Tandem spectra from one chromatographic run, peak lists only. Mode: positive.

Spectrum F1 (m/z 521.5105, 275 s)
(227.0224,367)
(228.9249,307)
(247.9365,370)
(250.1769,278)
(302.9552,278)
(313.1273,310)
(339.9430,281)
(347.9385,307)
(362.1887,307)
(435.8468,303)
(470.1227,332)
(480.5072,354)
(481.5261,345)
(498.4877,999)
(499.0032,502)
(507.4967,576)
(508.4857,300)
(511.0189,281)

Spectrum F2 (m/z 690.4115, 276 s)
(103.0741,243)
(133.0845,227)
(147.1015,302)
(161.1108,127)
(173.1205,112)
(177.1134,176)
(390.3483,125)
(398.8419,122)
(429.2614,133)
(435.2806,115)
(618.7355,107)
(626.3917,122)
(633.4655,111)
(640.1940,118)
(653.4154,119)
(687.9020,113)
(688.4194,102)
(690.4026,999)

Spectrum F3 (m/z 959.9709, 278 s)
(183.0464,195)
(203.0700,207)
(324.1278,237)
(343.2885,160)
(365.2737,160)
(386.0372,210)
(392.1726,180)
(431.1454,143)
(475.7217,318)
(605.5225,375)
(674.1770,178)
(737.1851,168)
(739.6899,185)
(838.6658,195)
(874.0355,252)
(937.2756,163)
(957.9813,377)
(959.9667,999)

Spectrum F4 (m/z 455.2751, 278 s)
(89.0593,67)
(103.0787,301)
(133.0854,90)
(147.0999,101)
(158.0935,77)
(177.1123,142)
(180.1074,60)
(189.1120,61)
(191.1462,70)
(222.1735,63)
(238.1460,114)
(281.2044,75)
(298.1941,64)
(315.1778,70)
(433.2382,63)
(452.7601,99)
(453.2952,62)
(455.2702,999)

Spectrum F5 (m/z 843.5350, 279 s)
(113.0601,82)
(262.2136,29)
(289.1105,43)
(298.0465,46)
(300.7365,43)
(365.2793,29)
(404.1998,47)
(511.2842,29)
(524.8723,37)
(552.4066,29)
(592.4514,29)
(631.7274,51)
(666.9122,41)
(724.8154,34)
(823.0084,30)
(839.5662,72)
(840.5649,38)
(843.5298,999)

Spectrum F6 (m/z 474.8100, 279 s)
(87.0467,206)
(103.0758,689)
(117.0907,999)
(118.0944,206)
(133.0853,349)
(147.0987,306)
(161.1172,541)
(177.1107,359)
(178.1164,169)
(191.1319,196)
(249.1701,250)
(253.1498,216)
(282.8588,190)
(297.1919,170)
(298.8159,170)
(319.1763,169)
(349.2293,182)
(417.2521,194)

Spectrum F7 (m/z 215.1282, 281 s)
(105.0550,999)
(123.0697,129)
(141.0000,80)
(156.9582,95)
(177.0635,129)
(195.9696,118)
(202.0195,114)
(202.9442,131)

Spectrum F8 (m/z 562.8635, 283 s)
(89.0598,580)
(103.0732,662)
(161.1173,387)
(177.1074,963)
(221.1329,480)
(229.1080,387)
(251.1629,376)
(255.1507,369)
(343.2121,408)
(367.2289,473)
(372.2198,498)
(396.9857,365)
(419.1612,451)
(475.8429,369)
(493.3003,372)
(501.3297,387)
(560.3690,469)
(562.8624,999)

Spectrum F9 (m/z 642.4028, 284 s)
(103.0753,999)
(117.0993,197)
(129.0898,171)
(147.1070,244)
(157.9931,156)
(161.1166,245)
(162.1214,216)
(221.1366,184)
(239.1802,151)
(253.1526,154)
(315.1859,195)
(371.2366,148)
(433.2391,188)
(532.2949,158)
(581.6342,210)
(611.3569,164)
(613.4402,153)
(624.1147,158)

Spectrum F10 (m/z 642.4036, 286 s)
(103.0767,999)
(115.0731,450)
(117.0957,450)
(129.0905,351)
(134.0890,343)
(147.1067,462)
(158.0942,475)
(163.0699,425)
(168.1074,508)
(193.1447,363)
(204.1357,405)
(356.1099,347)
(365.1418,400)
(391.2311,396)
(425.2286,347)
(427.0200,409)
(477.0157,400)
(640.3763,528)

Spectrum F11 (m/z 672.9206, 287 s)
(103.0731,895)
(133.0886,704)
(161.1257,660)
(189.1122,964)
(313.8524,704)
(324.1557,617)
(341.2222,799)
(398.3988,643)
(418.7634,625)
(505.7292,660)
(549.5657,652)
(562.6234,999)
(574.9922,625)
(577.3582,842)
(586.2053,660)
(591.3572,730)
(630.7685,791)
(658.8125,886)

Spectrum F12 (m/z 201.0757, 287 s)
(124.9887,89)
(158.9708,124)
(159.9401,19)
(161.0973,89)
(164.9688,231)
(177.9824,169)
(182.9819,85)
(183.1446,54)
(187.0475,24)
(194.9871,70)
(201.0737,999)

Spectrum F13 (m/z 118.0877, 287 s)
(117.1029,102)
(118.0885,999)
(118.1226,115)

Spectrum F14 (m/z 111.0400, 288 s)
(79.0209,485)
(87.0030,311)
(88.0228,999)
(94.1314,263)
(99.0099,444)
(99.9018,48)

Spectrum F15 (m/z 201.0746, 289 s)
(159.9732,46)
(171.0303,71)
(172.0757,117)
(174.9786,64)
(201.0743,999)

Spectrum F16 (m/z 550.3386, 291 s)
(89.0707,48)
(103.0760,180)
(117.0897,195)
(147.1015,162)
(187.1127,56)
(191.1279,170)
(224.1409,44)
(231.1376,63)
(235.1528,68)
(249.1666,51)
(253.1573,52)
(285.1697,62)
(527.4858,42)
(540.7776,41)
(547.3248,126)
(547.8445,115)
(548.3581,194)
(550.3329,999)

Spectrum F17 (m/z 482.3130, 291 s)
(89.0596,274)
(103.0757,785)
(117.0921,999)
(133.0870,482)
(161.1208,181)
(165.1131,263)
(175.0916,176)
(177.1090,388)
(191.1299,391)
(202.1206,177)
(203.0576,176)
(249.1765,179)
(271.9287,194)
(337.2262,191)
(343.2206,194)
(449.3393,276)
(479.2597,305)
(482.3175,244)

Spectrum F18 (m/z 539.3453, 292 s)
(89.0562,190)
(103.0775,999)
(117.0911,615)
(118.1009,111)
(121.0874,176)
(131.1071,131)
(133.0872,152)
(147.1020,671)
(161.1167,202)
(175.1327,168)
(177.1122,302)
(192.1287,138)
(249.1661,96)
(293.1969,103)
(337.2257,182)
(491.2782,97)
(507.5141,124)
(537.2900,167)

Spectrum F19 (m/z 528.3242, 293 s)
(89.0594,80)
(103.0753,264)
(117.0920,137)
(129.0924,41)
(133.0861,114)
(147.1023,204)
(177.1120,77)
(183.1151,28)
(261.1035,31)
(311.2149,27)
(411.8452,32)
(495.7107,30)
(498.4967,39)
(506.6183,31)
(525.3147,93)
(525.8407,84)
(526.3341,55)
(528.3186,999)

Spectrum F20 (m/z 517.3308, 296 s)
(89.0597,172)
(103.0758,999)
(124.0797,159)
(133.0864,332)
(177.1137,457)
(194.1208,139)
(195.1069,304)
(199.0918,155)
(238.1572,151)
(239.1358,258)
(244.1665,161)
(248.1427,139)
(298.1616,138)
(312.9611,136)
(313.1546,167)
(395.2615,139)
(497.8033,138)
(507.5009,291)

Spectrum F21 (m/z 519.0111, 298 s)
(131.1012,174)
(196.1091,174)
(236.1250,227)
(339.9815,201)
(423.4859,170)
(428.8811,191)
(434.0428,177)
(452.9317,169)
(491.7664,169)
(498.4922,748)
(507.4957,999)
(508.0036,445)
(509.9832,210)
(511.0083,299)
(512.1873,205)
(516.4886,194)
(517.3090,375)
(517.4089,186)

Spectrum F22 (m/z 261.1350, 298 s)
(173.0042,130)
(186.9084,240)
(210.0667,166)
(214.0081,183)
(244.9340,185)
(261.1339,999)

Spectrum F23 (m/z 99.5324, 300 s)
(87.0040,303)
(88.0249,999)
(97.0283,502)

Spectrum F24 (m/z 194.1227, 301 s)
(105.0713,223)
(140.9582,178)
(156.9637,247)
(158.9686,205)
(158.9782,220)
(174.9740,342)
(175.9697,250)
(176.0699,140)
(176.9808,999)
(177.1406,107)
(194.1192,776)

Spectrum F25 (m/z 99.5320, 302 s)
(74.9373,178)
(79.0107,471)
(88.0221,467)
(96.0107,414)
(97.0292,999)

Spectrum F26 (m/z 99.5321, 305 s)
(79.0273,598)
(88.0265,440)
(97.0287,999)

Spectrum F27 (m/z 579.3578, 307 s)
(101.0588,54)
(103.0741,198)
(131.1062,77)
(136.0786,53)
(145.1260,53)
(149.1220,52)
(161.1359,81)
(189.0336,64)
(273.1835,56)
(282.1709,65)
(381.8488,100)
(465.2603,62)
(505.6749,100)
(565.3464,58)
(576.3408,55)
(576.8661,115)
(577.3672,81)
(579.3563,999)

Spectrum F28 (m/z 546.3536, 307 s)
(89.0622,414)
(103.0774,757)
(133.0826,999)
(147.1001,515)
(149.0885,318)
(177.1096,360)
(191.1299,585)
(199.0923,405)
(202.1245,304)
(251.1696,349)
(301.1626,374)
(309.1838,312)
(369.8745,307)
(379.2213,324)
(454.5402,366)
(515.4840,312)
(524.2926,310)
(543.3083,400)

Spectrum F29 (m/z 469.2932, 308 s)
(103.0775,119)
(117.0881,107)
(157.0848,90)
(183.0943,102)
(194.1264,100)
(201.1295,102)
(236.8690,77)
(270.9369,72)
(301.1541,94)
(321.1429,76)
(347.8678,96)
(350.9220,72)
(430.9253,102)
(438.4898,116)
(448.8518,74)
(466.7986,174)
(467.3016,85)
(469.2924,999)

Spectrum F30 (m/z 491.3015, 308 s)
(103.0743,265)
(117.0916,123)
(117.1098,130)
(131.1046,169)
(223.1259,152)
(236.1573,128)
(285.8501,110)
(368.3698,111)
(377.6999,121)
(384.3370,114)
(387.2321,159)
(432.8595,121)
(434.9863,142)
(471.3126,144)
(475.0591,125)
(488.8121,159)
(489.3148,170)
(491.3007,999)

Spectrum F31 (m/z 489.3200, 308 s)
(103.0756,958)
(104.0766,285)
(117.0933,999)
(131.1098,404)
(133.0840,329)
(133.1016,353)
(144.0154,343)
(147.1026,374)
(157.0989,316)
(161.1148,574)
(177.1124,921)
(178.1198,465)
(191.1302,357)
(215.1393,459)
(232.2502,333)
(270.9420,299)
(283.8952,381)
(473.3465,329)

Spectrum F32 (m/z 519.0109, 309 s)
(103.0747,202)
(226.9990,245)
(229.0259,208)
(241.9100,233)
(275.8535,295)
(283.2247,184)
(313.8993,186)
(335.1631,184)
(338.9011,243)
(342.8881,204)
(430.6912,174)
(433.2619,206)
(433.9377,350)
(498.4954,965)
(507.4987,999)
(507.9947,241)
(514.5150,243)
(516.4926,330)

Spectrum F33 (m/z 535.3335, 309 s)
(127.0743,567)
(133.0849,532)
(165.0916,674)
(194.0888,461)
(240.0861,591)
(262.9218,763)
(344.3227,597)
(368.8291,550)
(390.3674,833)
(454.4966,632)
(497.4755,668)
(498.8197,715)
(511.0002,679)
(532.3118,668)
(532.8539,963)
(533.3044,520)
(533.3455,999)
(533.3866,733)

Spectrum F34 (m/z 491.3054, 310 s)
(103.0744,446)
(117.0935,151)
(123.0824,157)
(203.0632,159)
(223.1449,140)
(232.1200,143)
(239.0578,128)
(373.7138,220)
(397.8360,160)
(418.2789,190)
(443.9765,181)
(447.7643,184)
(464.8191,143)
(475.8211,178)
(488.3012,320)
(489.0327,248)
(489.2788,178)
(491.3019,999)

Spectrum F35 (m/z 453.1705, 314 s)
(103.0762,544)
(133.0878,999)
(147.1031,586)
(177.1151,579)
(179.0964,396)
(191.1274,506)
(193.1202,379)
(235.1588,424)
(281.1614,376)
(282.1726,561)
(284.1864,403)
(305.8388,479)
(306.1740,420)
(310.2431,389)
(350.0197,389)
(393.2979,376)
(409.2783,834)
(453.1656,641)

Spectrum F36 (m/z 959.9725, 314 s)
(210.1248,138)
(321.1065,153)
(348.8923,188)
(361.2552,147)
(368.0905,114)
(432.7704,135)
(575.7480,168)
(651.6120,147)
(658.2903,129)
(737.8022,153)
(738.1683,111)
(766.2886,105)
(775.5117,258)
(812.7991,197)
(834.7507,122)
(958.0053,112)
(958.0878,138)
(959.9694,999)

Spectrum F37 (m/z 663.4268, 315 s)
(87.0795,161)
(89.0585,203)
(103.0748,999)
(117.0922,773)
(129.0892,163)
(131.1059,365)
(133.0861,886)
(147.1034,823)
(161.1191,577)
(173.1172,150)
(175.1331,205)
(177.1117,214)
(191.1260,324)
(214.1480,161)
(235.1539,156)
(355.2184,235)
(546.5399,189)
(661.3887,174)

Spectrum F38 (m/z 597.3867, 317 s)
(89.0569,194)
(103.0764,807)
(117.0918,999)
(131.0716,193)
(131.1069,324)
(133.0876,247)
(147.1004,728)
(148.1026,206)
(161.1172,692)
(177.1108,206)
(191.1331,338)
(205.1400,201)
(231.1529,140)
(297.1887,137)
(299.1832,172)
(410.2065,147)
(564.8406,136)
(595.8289,164)

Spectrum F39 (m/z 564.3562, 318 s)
(103.0745,622)
(117.0915,789)
(118.0948,225)
(133.0883,329)
(147.1008,428)
(161.1153,623)
(177.1111,282)
(281.1936,255)
(296.1830,252)
(335.1998,246)
(369.2447,233)
(425.2656,237)
(527.6199,242)
(561.3306,498)
(561.8351,389)
(561.8719,999)
(562.3386,255)
(562.3635,317)

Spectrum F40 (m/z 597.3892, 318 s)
(89.0613,163)
(103.0743,758)
(105.0838,124)
(117.0915,999)
(131.1174,162)
(133.0857,302)
(147.1049,717)
(161.1194,294)
(196.1211,137)
(209.1242,158)
(222.1521,167)
(263.1856,207)
(275.1576,154)
(295.1904,132)
(325.8951,143)
(594.3647,164)
(595.3366,131)
(595.8279,137)

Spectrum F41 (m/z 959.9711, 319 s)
(107.1138,77)
(175.1501,63)
(448.7758,59)
(544.6858,53)
(593.2745,54)
(613.1639,79)
(613.7241,54)
(625.3456,87)
(632.5641,62)
(655.1954,53)
(687.2125,67)
(698.6819,80)
(738.7486,57)
(790.6589,51)
(802.6575,52)
(841.6629,49)
(954.9938,58)
(959.9668,999)

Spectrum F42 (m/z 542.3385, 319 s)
(103.0781,106)
(117.0941,225)
(133.0836,58)
(147.1045,56)
(161.1185,65)
(177.1137,74)
(187.1159,63)
(205.1424,57)
(223.1413,64)
(238.1469,53)
(330.8850,86)
(373.2208,74)
(412.8094,51)
(507.4944,59)
(539.3223,176)
(539.8407,192)
(540.3444,84)
(542.3347,999)

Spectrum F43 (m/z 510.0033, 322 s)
(89.0580,183)
(93.0694,142)
(103.0745,589)
(117.0924,379)
(118.0943,152)
(135.1021,154)
(147.0985,421)
(161.1150,154)
(172.1089,149)
(179.1279,143)
(464.8629,154)
(472.8097,180)
(473.0063,161)
(474.3367,154)
(487.3080,183)
(498.4930,379)
(507.5018,999)
(508.0128,184)

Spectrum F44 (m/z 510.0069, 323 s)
(89.0606,357)
(103.0747,426)
(117.0936,407)
(133.0849,447)
(147.1006,473)
(150.0975,198)
(161.1136,275)
(175.0925,194)
(177.1138,607)
(191.1310,284)
(223.1471,191)
(236.1640,191)
(321.9352,198)
(410.1559,229)
(498.4982,466)
(500.4864,221)
(507.4952,999)
(507.9967,212)

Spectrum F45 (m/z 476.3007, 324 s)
(93.0693,171)
(103.0785,247)
(117.0895,178)
(133.0868,238)
(147.1042,260)
(159.0682,180)
(165.0990,186)
(180.0919,186)
(209.1092,186)
(247.0874,174)
(254.2493,440)
(290.1615,216)
(417.2413,292)
(424.8304,178)
(444.7182,193)
(447.2714,172)
(449.2587,195)
(476.2951,999)

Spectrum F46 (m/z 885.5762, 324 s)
(184.0771,94)
(276.9522,56)
(293.2122,61)
(341.1876,59)
(435.8477,53)
(458.4694,57)
(519.7913,84)
(549.3273,59)
(576.7665,50)
(641.2344,56)
(714.3238,75)
(725.4293,53)
(777.3563,65)
(790.1450,72)
(791.4987,61)
(835.4377,62)
(878.1409,51)
(885.5760,999)

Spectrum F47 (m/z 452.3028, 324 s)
(89.0607,226)
(103.0752,999)
(133.0847,247)
(147.1158,392)
(177.1136,287)
(226.9244,237)
(277.1988,251)
(308.8487,242)
(311.2107,226)
(324.8797,237)
(359.2037,280)
(359.8629,259)
(418.4389,270)
(427.3081,280)
(437.8777,245)
(441.9838,301)
(443.3217,209)
(445.8346,209)

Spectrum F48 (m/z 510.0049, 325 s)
(103.0740,632)
(117.0891,500)
(120.0862,247)
(133.0869,529)
(147.1060,277)
(176.1390,273)
(177.1102,280)
(195.7802,261)
(205.1492,364)
(233.0744,218)
(282.1870,225)
(314.2761,321)
(370.7263,257)
(498.5038,268)
(506.9920,270)
(507.4981,999)
(508.0038,314)
(508.2137,298)

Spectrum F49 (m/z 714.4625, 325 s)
(89.0577,514)
(103.0760,999)
(117.0913,898)
(131.1060,644)
(147.1024,518)
(148.1046,465)
(161.1200,674)
(191.1313,491)
(229.1645,374)
(243.0845,312)
(271.1530,361)
(297.2136,397)
(315.1743,329)
(345.1681,348)
(359.2150,329)
(361.2281,319)
(625.3907,410)
(712.4278,579)

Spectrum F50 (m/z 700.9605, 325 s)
(103.0740,858)
(117.0915,999)
(125.0956,300)
(133.0856,999)
(161.1194,756)
(175.1282,382)
(187.1101,351)
(191.1332,442)
(219.1641,331)
(249.1683,345)
(282.1852,303)
(323.2145,309)
(405.8667,379)
(669.2272,306)
(671.3270,300)
(698.4231,300)
(698.4863,518)
(698.9764,357)

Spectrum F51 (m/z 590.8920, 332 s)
(103.0736,999)
(117.0921,611)
(131.1056,625)
(133.0862,657)
(147.1056,671)
(175.1300,482)
(177.1137,709)
(252.1700,458)
(259.1549,503)
(283.1756,409)
(363.2057,384)
(398.8539,433)
(440.3167,503)
(445.2809,377)
(452.2176,388)
(458.1463,489)
(502.8141,398)
(588.4205,545)

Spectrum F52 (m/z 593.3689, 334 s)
(103.0759,309)
(147.0995,211)
(191.1279,183)
(261.0995,113)
(274.8894,106)
(287.1536,113)
(341.9380,112)
(365.8980,192)
(417.2369,120)
(420.2725,106)
(421.7659,113)
(487.1778,115)
(517.2081,107)
(523.7835,134)
(569.3420,120)
(569.6659,137)
(591.3954,126)
(593.3696,999)

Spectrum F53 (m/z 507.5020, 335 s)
(103.0747,411)
(117.0903,502)
(131.1079,215)
(133.0854,219)
(147.1043,348)
(161.1213,283)
(175.0978,214)
(297.1852,269)
(329.2002,261)
(421.2416,348)
(436.8449,185)
(451.5034,222)
(454.9324,224)
(497.0384,188)
(498.4988,294)
(505.3182,596)
(505.8177,999)
(507.5020,281)

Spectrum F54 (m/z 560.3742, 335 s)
(147.1025,999)
(175.1393,382)
(177.1148,386)
(203.0826,390)
(227.1261,445)
(246.1707,367)
(330.8378,382)
(347.1890,433)
(369.2263,379)
(390.8082,449)
(405.8519,398)
(411.3326,578)
(457.8738,394)
(465.0943,394)
(486.7941,500)
(540.3335,437)
(557.4599,394)
(558.3127,359)

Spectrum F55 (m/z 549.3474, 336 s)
(102.0623,603)
(117.0934,912)
(133.0891,885)
(163.0401,590)
(227.9582,637)
(282.1702,711)
(287.1349,644)
(310.3427,671)
(336.1850,697)
(336.6607,650)
(363.1950,677)
(394.7610,986)
(420.6823,979)
(432.2700,671)
(433.8327,617)
(516.3010,738)
(527.0009,865)
(547.3579,999)

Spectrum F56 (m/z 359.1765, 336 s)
(217.0343,337)
(261.9182,308)
(263.9148,398)
(282.2798,430)
(283.8809,328)
(300.8716,212)
(320.2960,299)
(322.3164,598)
(323.2237,222)
(324.2398,186)
(324.3205,347)
(327.1883,247)
(330.8863,132)
(332.8630,260)
(339.8701,202)
(357.1479,235)
(357.2521,161)
(359.1727,999)

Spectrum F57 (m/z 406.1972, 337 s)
(223.9280,51)
(234.9051,65)
(242.9344,60)
(268.2581,73)
(269.2624,57)
(332.8634,59)
(343.2838,51)
(353.8460,51)
(367.8643,80)
(368.8669,47)
(384.2079,55)
(388.0381,50)
(388.1877,179)
(388.8959,49)
(389.0271,63)
(389.1793,56)
(396.2012,50)
(406.1978,999)

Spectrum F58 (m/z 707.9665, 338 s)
(87.0438,162)
(89.0637,187)
(102.0902,209)
(103.0777,213)
(104.0734,202)
(117.0905,459)
(143.1171,213)
(161.1234,235)
(179.1174,174)
(267.1624,157)
(315.2152,155)
(329.8932,159)
(394.7301,189)
(551.3386,192)
(596.7505,215)
(661.0375,161)
(688.5802,217)
(707.9667,999)

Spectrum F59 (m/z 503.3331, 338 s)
(103.0763,678)
(117.0937,999)
(118.0941,316)
(133.0836,426)
(147.1000,622)
(179.1289,364)
(191.1294,359)
(202.1144,247)
(272.8972,280)
(300.1839,285)
(320.8766,257)
(360.3665,288)
(392.3479,270)
(392.7958,357)
(392.8270,265)
(427.1315,263)
(436.8101,247)
(481.2899,283)

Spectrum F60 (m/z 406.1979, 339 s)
(223.9223,27)
(278.0443,27)
(290.2624,25)
(302.8691,21)
(312.2331,31)
(316.2133,36)
(330.2305,48)
(338.8828,28)
(359.2191,27)
(372.2032,22)
(388.0488,26)
(388.1833,297)
(388.4367,33)
(388.8957,21)
(389.1868,139)
(390.1895,27)
(403.3268,25)
(406.1937,999)

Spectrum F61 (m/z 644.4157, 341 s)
(103.0732,112)
(117.0917,312)
(147.1004,105)
(161.1132,110)
(175.1306,120)
(194.1208,76)
(283.1806,64)
(303.8702,77)
(388.1935,82)
(457.2580,68)
(504.8160,76)
(527.4863,75)
(554.3254,75)
(637.9017,71)
(641.9302,255)
(642.4194,80)
(642.7337,77)
(644.4083,999)

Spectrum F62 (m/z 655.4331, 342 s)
(89.0619,352)
(101.0947,440)
(103.0753,904)
(117.0914,999)
(133.0907,356)
(147.1007,549)
(161.1188,534)
(177.1086,450)
(187.1316,374)
(205.0793,432)
(269.0826,327)
(300.1810,407)
(333.1479,418)
(376.8396,443)
(401.3431,360)
(609.4376,338)
(652.7379,501)
(653.8815,977)

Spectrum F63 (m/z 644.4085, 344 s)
(103.0725,113)
(131.1058,83)
(133.0881,128)
(204.0714,94)
(216.0639,96)
(221.1355,100)
(373.4203,89)
(388.1910,87)
(445.2809,123)
(465.1531,97)
(519.7853,125)
(549.2847,97)
(620.3528,78)
(621.2021,105)
(641.3884,147)
(641.9355,95)
(642.4431,134)
(644.4038,999)

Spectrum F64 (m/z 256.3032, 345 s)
(85.1004,128)
(127.0507,82)
(129.1303,80)
(133.0826,78)
(219.2097,124)
(236.9626,101)
(239.1497,116)
(256.3029,999)

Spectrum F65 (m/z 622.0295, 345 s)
(103.0745,280)
(117.0911,411)
(118.0917,174)
(131.1069,229)
(175.1390,184)
(187.1338,167)
(199.0947,163)
(236.0569,210)
(291.9403,272)
(321.6580,210)
(332.8503,170)
(386.4110,172)
(442.7641,241)
(455.9730,165)
(479.7564,194)
(483.4666,227)
(540.0067,325)
(622.0291,999)

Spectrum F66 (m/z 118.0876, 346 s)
(81.6020,45)
(82.0125,232)
(118.0891,999)

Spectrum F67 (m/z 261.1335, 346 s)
(182.9330,93)
(214.8033,18)
(223.9453,109)
(225.1645,72)
(225.8979,47)
(230.9305,91)
(235.1700,54)
(242.9427,104)
(249.9570,19)
(259.1083,73)
(261.1318,999)

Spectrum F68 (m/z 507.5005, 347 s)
(117.0933,999)
(129.0906,555)
(131.1097,533)
(133.0832,571)
(138.0947,500)
(191.1424,505)
(199.0655,455)
(272.8892,477)
(282.9097,488)
(350.1014,544)
(413.2943,638)
(420.8600,760)
(423.7397,616)
(447.2512,455)
(451.4757,466)
(451.9637,655)
(498.4930,943)
(505.4813,488)

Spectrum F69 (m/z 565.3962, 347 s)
(89.0598,553)
(103.0760,490)
(117.0916,999)
(132.0723,359)
(173.1189,634)
(205.1378,234)
(263.0974,281)
(267.1756,284)
(275.1234,293)
(354.3428,300)
(373.2955,353)
(403.2292,253)
(433.0026,259)
(468.8256,406)
(483.2993,259)
(533.3304,303)
(562.0154,462)
(562.3056,278)

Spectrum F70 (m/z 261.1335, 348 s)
(185.1063,52)
(196.9396,106)
(223.2765,27)
(256.9238,88)
(261.1296,999)

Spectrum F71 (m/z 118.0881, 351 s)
(118.0304,239)
(118.0874,999)
(118.2196,66)

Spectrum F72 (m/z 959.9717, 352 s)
(309.2836,65)
(355.1532,66)
(464.3115,114)
(468.5584,115)
(497.9813,68)
(558.1573,87)
(651.0995,93)
(710.2894,70)
(726.8525,85)
(748.7968,111)
(812.1154,90)
(860.5798,61)
(902.1233,82)
(902.7994,112)
(905.6383,65)
(908.6705,83)
(955.5330,119)
(959.9648,999)

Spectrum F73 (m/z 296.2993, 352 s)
(141.1297,69)
(148.9191,52)
(216.9018,226)
(226.0503,105)
(240.8831,260)
(245.1054,254)
(249.9495,212)
(258.9093,287)
(276.9447,337)
(277.2063,185)
(283.0257,124)
(296.2971,999)

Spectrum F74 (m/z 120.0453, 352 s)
(84.9593,999)
(102.9692,535)
(106.0354,437)

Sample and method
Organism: Homo sapiens
Acquired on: maXis
Run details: material: facial skin swab; method: C18 reverse phase, ESI positive, maXis; clinical group: healthy; extract: ethanol-water 1:1
Title: Shiseido skin samples
MassIVE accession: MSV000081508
